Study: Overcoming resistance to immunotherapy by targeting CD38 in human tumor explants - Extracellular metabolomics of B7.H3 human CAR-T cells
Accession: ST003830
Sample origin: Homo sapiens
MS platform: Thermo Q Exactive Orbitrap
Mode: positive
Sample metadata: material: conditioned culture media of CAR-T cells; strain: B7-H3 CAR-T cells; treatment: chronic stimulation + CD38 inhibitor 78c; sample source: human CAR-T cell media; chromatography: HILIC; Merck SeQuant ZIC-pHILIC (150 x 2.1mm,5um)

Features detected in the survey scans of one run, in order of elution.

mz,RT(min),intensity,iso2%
318.093,10.99,1.2e6,-
353.119,10.99,9.4e5,-
525.222,11.01,8.4e5,-
288.083,11.01,5.1e5,-
219.005,11.01,5.1e5,-
257.124,11.01,4.4e5,-
217.130,11.03,7.5e5,-
261.072,11.03,6.7e5,-
362.172,11.03,5.9e5,-
521.112,11.05,1.1e6,-
337.002,11.05,7.0e5,-
291.166,11.05,6.8e5,-
317.145,11.05,5.4e5,-
305.146,11.05,4.8e5,-
198.113,11.05,4.2e5,-
345.157,11.05,3.5e5,-
440.149,11.07,2.3e6,-
175.119,11.07,2.3e6,-
359.153,11.07,2.2e6,-
341.164,11.07,2.1e6,-
363.168,11.07,1.8e6,-
519.123,11.07,1.5e6,-
247.104,11.07,1.4e6,-
257.161,11.07,7.4e5,-
301.150,11.07,7.2e5,-
203.114,11.07,6.5e5,-
340.666,11.07,6.2e5,-
266.150,11.07,6.0e5,-
84.292,11.07,5.9e5,-
260.113,11.07,5.6e5,-
275.171,11.07,5.5e5,-
351.150,11.07,4.6e5,-
70.065,11.07,4.4e5,-
341.666,11.07,4.2e5,-
548.261,11.09,1.6e6,-
415.148,11.09,6.8e5,-
278.123,11.09,4.2e5,-
518.127,11.09,3.9e5,-
174.087,11.09,3.5e5,-
170.092,11.09,3.3e5,-
143.129,11.09,3.3e5,-
457.131,11.11,1.5e6,-
110.060,11.11,9.1e5,-
353.167,11.11,7.8e5,-
187.119,11.11,4.6e5,-
265.112,11.11,4.4e5,-
333.140,11.11,4.3e5,-
245.124,11.11,3.6e5,-
337.241,11.13,3.5e5,-
112.087,11.15,3.2e6,-
111.044,11.15,5.0e5,-
231.061,11.15,4.3e5,-
553.180,11.17,5.5e5,-
291.155,11.18,5.9e5,-
274.056,11.20,1.2e6,-
206.114,11.20,5.4e5,-
331.147,11.20,4.4e5,-
315.152,11.22,2.5e6,-
314.108,11.22,1.2e6,-
130.086,11.22,9.4e5,-
278.087,11.22,4.8e5,-
284.197,11.22,4.7e5,-
146.081,11.24,3.0e6,-
210.061,11.24,2.2e6,-
323.156,11.24,1.5e6,-
172.108,11.24,5.2e5,-
203.140,11.24,5.2e5,-
291.082,11.24,3.7e5,-
265.103,11.24,3.2e5,-
104.071,11.26,2.2e6,-
252.993,11.26,1.0e6,-
173.092,11.26,4.3e5,-
199.108,11.26,3.7e5,-
291.130,11.28,3.3e6,-
362.069,11.28,6.7e5,-
181.008,11.28,5.7e5,-
365.082,11.30,6.4e5,-
158.129,11.30,5.2e5,-
138.055,11.32,1.4e6,-
204.148,11.32,1.0e6,-
300.108,11.32,8.2e5,-
258.061,11.40,8.6e5,-
299.037,11.40,7.7e5,-
243.027,11.40,4.1e5,-
417.063,11.40,4.1e5,-
283.019,11.42,7.6e5,-
127.039,11.42,7.4e5,-
225.016,11.42,4.6e5,-
236.124,11.44,5.0e5,-
434.106,11.45,7.2e5,-
247.056,11.45,7.1e5,-
221.150,11.45,4.9e5,-
452.081,11.45,4.6e5,-
474.088,11.45,4.2e5,-
261.037,11.45,3.8e5,-
329.047,11.47,6.6e5,-
341.047,11.49,5.7e5,-
145.097,11.55,9.5e5,-
145.061,11.55,8.7e5,-
127.087,11.57,5.7e5,-
381.065,11.57,5.2e5,-
392.056,11.57,3.4e5,-
295.094,11.59,1.7e6,-
464.129,11.59,1.1e6,-
276.155,11.67,1.0e6,-
346.088,11.67,3.8e5,-
499.225,11.67,3.4e5,-
234.077,11.69,5.5e5,-
240.146,11.69,3.6e5,-
130.098,11.73,2.0e6,-
192.050,11.73,6.8e5,-
273.145,11.73,4.6e5,-
173.103,11.75,1.2e6,-
293.102,11.75,4.6e5,-
291.155,11.79,6.2e5,-
364.099,11.85,1.5e6,-
331.148,11.85,5.1e5,-
201.984,11.87,1.2e6,-
238.038,11.87,4.4e5,-
347.072,11.91,1.2e6,-
147.113,11.93,7.1e5,-
307.077,11.95,1.1e6,-
320.109,11.95,3.6e5,-
619.167,11.96,2.1e6,9
123.040,12.00,2.1e6,15
164.067,12.00,1.2e6,17
195.025,12.00,9.8e5,-
141.051,12.00,3.8e5,-
142.939,12.10,1.0e6,-
262.888,12.10,7.1e5,-
249.072,12.10,5.9e5,-
183.965,12.12,3.4e5,-
657.235,12.18,7.3e5,-
292.103,12.18,6.5e5,-
201.040,12.18,6.4e5,-
133.028,12.18,4.8e5,-
274.092,12.20,1.3e6,-
137.983,12.20,4.5e5,-
248.022,12.20,3.3e5,-
353.998,12.24,3.7e5,14
210.061,12.26,3.4e5,-
297.057,12.28,8.0e5,15
256.030,12.28,7.0e5,15
404.026,12.28,3.3e5,-
215.016,12.34,1.2e6,-
70.065,12.38,9.0e5,-
191.139,12.46,9.5e5,-
315.152,12.48,1.4e6,-
70.065,12.50,2.6e6,-
155.079,12.50,7.4e5,-
177.087,12.50,4.6e5,-
344.185,12.50,3.5e5,-
177.061,12.52,1.1e6,-
163.108,12.52,5.1e5,-
134.094,12.54,4.5e5,-
133.103,12.54,3.4e5,-
319.077,12.59,3.6e5,-
189.135,12.65,1.8e6,-
240.146,12.65,4.9e5,-
338.175,12.69,3.8e5,-
289.151,12.71,5.6e5,-
146.081,12.77,2.0e6,-
142.948,12.79,3.6e5,-
144.102,12.81,5.6e5,-
130.086,12.83,2.6e6,-
128.954,12.85,5.7e5,-
251.124,12.89,5.8e5,-
203.150,12.91,7.7e5,-
309.079,12.95,5.1e5,-
102.074,12.99,4.1e5,-
100.087,13.01,1.5e6,3
319.161,13.05,1.5e6,-
171.113,13.07,2.8e6,-
247.140,13.21,1.8e6,-
171.113,13.23,2.8e6,-
290.123,13.23,1.2e6,-
165.088,13.23,4.1e5,-
145.061,13.27,1.8e6,-
104.071,13.29,1.8e6,-
178.090,13.33,1.1e6,-
337.172,13.34,2.9e6,-
325.160,13.34,9.7e5,-
487.214,13.34,6.6e5,-
133.105,13.34,4.2e5,-
247.185,13.34,4.0e5,-
130.080,13.34,3.8e5,-
189.135,13.36,8.4e5,-
110.071,13.38,5.7e5,-
144.982,13.38,4.3e5,-
89.071,13.38,3.7e5,-
168.138,13.38,3.7e5,-
262.140,13.40,2.9e6,-
246.181,13.40,2.9e6,-
234.077,13.40,8.0e5,-
388.175,13.40,3.3e5,-
130.081,13.42,7.8e5,-
130.097,13.48,3.6e5,-
112.076,13.50,8.2e5,-
293.218,13.50,7.8e5,-
359.164,13.52,9.7e5,-
154.124,13.52,7.1e5,-
714.643,13.52,5.0e5,-
169.095,13.54,3.0e6,-
147.108,13.54,2.4e6,-
191.103,13.54,1.2e6,-
131.083,13.54,5.9e5,-
101.107,13.54,5.5e5,-
315.188,13.54,5.5e5,-
194.085,13.54,5.4e5,-
147.162,13.54,5.0e5,-
207.051,13.54,3.6e5,-
147.093,13.54,3.5e5,-
147.107,13.56,2.1e6,-
147.118,13.56,1.3e6,-
130.081,13.56,1.1e6,-
133.097,13.56,9.3e5,-
147.121,13.56,9.1e5,-
130.090,13.56,8.8e5,-
130.093,13.56,5.6e5,-
147.123,13.56,5.3e5,-
99.092,13.56,4.1e5,-
147.067,13.56,3.9e5,-
136.100,13.56,3.7e5,-
210.109,13.56,3.4e5,-
845.563,13.56,3.4e5,-
315.200,13.56,3.2e5,-
191.077,13.58,3.2e6,-
714.725,13.58,5.8e5,-
130.126,13.58,4.2e5,-
263.146,13.58,3.9e5,-
147.102,13.58,3.8e5,-
90.095,13.58,3.2e5,-
147.105,13.60,9.0e5,-
130.050,13.60,6.2e5,-
582.273,13.60,6.0e5,-
714.559,13.60,4.2e5,-
600.284,13.64,3.6e5,-
100.076,13.64,3.4e5,-
714.892,13.69,4.6e5,-
109.101,13.73,3.3e5,-
116.071,13.75,2.9e6,-
123.040,13.75,1.3e6,-
70.065,13.75,7.1e5,-
187.225,13.75,4.0e5,-
128.954,13.77,3.3e5,-
175.107,13.87,3.2e6,-
175.179,13.87,1.6e6,-
393.194,13.87,1.2e6,-
235.057,13.87,4.2e5,-
175.136,13.89,1.3e6,-
73.063,13.89,3.9e5,-
720.437,13.93,6.2e5,-
175.092,13.95,1.1e6,-
87.079,13.95,4.1e5,-
741.417,13.95,3.4e5,-
180.075,13.95,3.4e5,-
175.182,13.97,3.5e6,-
74.023,13.97,4.2e5,-
157.109,13.98,3.0e6,-
175.131,13.98,2.6e6,-
175.105,13.98,1.7e6,-
73.063,13.98,6.5e5,-
114.103,14.00,2.0e6,-
292.198,14.00,6.2e5,-
174.867,14.00,5.5e5,-
368.196,14.00,3.4e5,-
546.328,14.02,4.4e5,-
185.132,14.02,4.0e5,-
387.186,14.02,3.8e5,-
371.201,14.02,3.8e5,-
735.408,14.02,3.7e5,-
871.565,14.04,1.2e6,-
131.129,14.04,9.5e5,-
146.093,14.04,9.0e5,-
387.210,14.04,7.3e5,-
74.024,14.04,6.4e5,-
175.372,14.04,5.3e5,-
697.454,14.06,3.3e6,-
145.108,14.06,2.5e6,-
129.114,14.06,7.6e5,-
73.063,14.06,6.8e5,-
238.115,14.06,6.0e5,-
177.126,14.08,1.2e6,-
235.098,14.08,4.0e5,-
128.082,14.08,3.7e5,-
113.071,14.08,3.6e5,-
175.134,14.10,2.0e6,-
359.239,14.10,6.6e5,-
112.087,14.12,2.8e6,-
545.326,14.12,2.0e6,-
719.436,14.12,1.8e6,-
179.091,14.12,8.8e5,-
175.160,14.12,6.1e5,-
114.055,14.12,5.5e5,-
175.077,14.12,4.4e5,-
175.081,14.12,3.9e5,-
561.298,14.12,3.5e5,-
175.179,14.14,2.3e6,-
175.099,14.14,7.3e5,-
184.124,14.14,6.7e5,-
893.544,14.14,5.0e5,-
157.109,14.16,2.4e6,-
175.059,14.16,2.0e6,-
83.060,14.16,1.9e6,-
175.094,14.16,1.7e6,-
372.216,14.16,1.0e6,-
175.143,14.16,1.0e6,-
213.075,14.16,8.5e5,-
128.101,14.16,4.5e5,-
114.066,14.16,4.2e5,-
368.196,14.22,3.7e5,-
567.306,14.23,7.8e5,-
102.055,14.23,3.7e5,-
173.104,14.23,3.3e5,-
274.092,14.23,3.3e5,-
212.151,14.25,8.0e5,-
131.129,14.25,5.7e5,-
235.057,14.31,5.1e5,-
219.083,14.33,1.6e6,-
415.177,14.33,3.6e5,-
253.096,14.37,5.0e5,-
175.112,14.39,2.5e6,-
177.087,14.43,1.1e6,-
112.087,14.51,1.9e6,-
114.091,14.51,1.7e6,-
124.087,14.51,9.0e5,-
202.180,14.51,6.7e5,-
144.113,14.51,5.8e5,-
144.982,14.51,5.2e5,-
190.132,14.51,3.9e5,-
83.060,14.55,1.7e6,-
128.954,14.55,7.9e5,-
89.071,14.57,1.2e6,-
175.112,14.64,1.5e6,-
70.065,14.64,4.4e5,-
175.112,14.70,1.0e6,-
235.093,14.70,8.1e5,-
250.140,14.72,4.5e5,-
171.113,14.82,3.0e6,-
74.097,14.86,7.2e5,-
86.060,14.88,4.0e5,-
155.107,14.88,3.9e5,-
110.071,15.09,4.4e5,-
146.081,15.11,2.0e6,-
272.113,15.13,6.5e5,-
228.196,15.35,8.2e5,-
171.113,15.37,3.3e6,-
190.108,15.37,9.2e5,-
284.197,15.37,4.9e5,-
194.118,15.41,6.1e5,-
119.082,15.43,1.4e6,-
257.933,15.43,9.3e5,-
262.888,15.45,4.1e5,-
149.023,15.53,7.7e5,-
175.113,15.53,3.6e5,-
309.129,15.65,5.5e5,-
171.113,15.67,3.1e6,-
187.144,15.81,3.4e5,-
171.113,15.84,3.1e6,-
236.124,15.90,3.3e5,-
168.138,15.92,5.9e5,-
392.288,15.92,3.6e5,-
119.090,15.92,3.3e5,-
133.105,15.94,4.7e5,-
367.182,16.02,1.7e6,-
171.113,16.06,3.3e6,-
158.154,16.06,5.2e5,-
309.129,16.14,2.1e6,-
337.172,16.14,1.4e6,-
342.140,16.14,9.7e5,-
148.061,16.14,7.3e5,-
132.077,16.14,4.3e5,-
180.087,16.14,3.3e5,-
109.101,16.26,4.8e5,-
171.113,16.28,3.1e6,-
172.133,16.30,2.8e6,-
151.601,16.30,2.5e6,-
104.071,16.30,2.2e6,-
114.091,16.30,2.1e6,-
239.139,16.30,1.6e6,-
88.076,16.30,1.2e6,-
176.103,16.36,5.5e5,-
171.149,16.36,3.3e5,-
171.113,16.70,3.3e6,-
143.040,16.70,1.1e6,-
152.047,16.70,7.6e5,-
163.071,16.87,1.6e6,-
290.123,17.11,3.2e6,2
171.113,17.11,2.9e6,-
194.085,17.11,5.4e5,-
301.147,17.11,3.8e5,-
292.142,17.13,8.2e5,-
128.107,17.13,4.4e5,-
374.904,17.13,3.4e5,-
105.066,17.19,4.1e5,-
130.159,17.21,1.9e6,-
300.645,17.21,1.4e6,-
544.247,17.35,9.0e5,-
263.146,17.37,1.7e6,-
135.077,17.37,6.0e5,-
